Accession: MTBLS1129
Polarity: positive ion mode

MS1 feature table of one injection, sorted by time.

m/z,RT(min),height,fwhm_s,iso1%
538.271,3.41,7.6e3,2,51
359.182,3.41,7.3e3,2,54
732.392,3.41,6.1e3,2,52
991.258,3.41,6.1e3,3,-
519.301,3.42,8.0e3,2,33
625.926,3.42,6.0e3,2,-
542.717,3.42,8.0e3,2,60
407.166,3.42,7.5e3,2,42
616.826,3.42,6.7e3,2,99
203.063,3.43,1.4e4,3,13
617.080,3.43,8.7e3,2,-
822.436,3.43,8.7e3,2,-
626.316,3.43,6.6e3,3,-
678.689,3.43,7.4e3,2,-
678.522,3.44,6.2e3,3,122
637.869,3.44,1.3e4,2,-
363.169,3.44,7.2e3,2,-
904.805,3.44,6.2e3,2,150
646.320,3.44,6.1e3,2,88
411.376,3.45,1.2e4,1,-
397.175,3.45,7.7e3,2,-
632.664,3.45,7.1e3,2,85
759.194,3.45,1.2e4,3,-
758.998,3.45,9.9e3,2,-
759.397,3.45,8.5e3,2,-
632.832,3.45,8.4e3,2,-
638.015,3.46,2.3e4,2,121
770.147,3.47,2.6e4,2,48
616.320,3.47,2.4e4,2,-
727.887,3.47,2.1e4,2,45
766.153,3.47,1.1e4,2,53
766.404,3.47,1.1e4,2,-
779.634,3.47,6.0e3,2,-
573.282,3.47,5.0e4,2,56
592.252,3.47,3.5e4,2,52
395.174,3.47,3.5e4,2,52
616.522,3.47,2.0e4,2,-
584.270,3.47,1.9e4,2,58
728.137,3.47,1.8e4,2,-
769.896,3.47,1.5e4,2,149
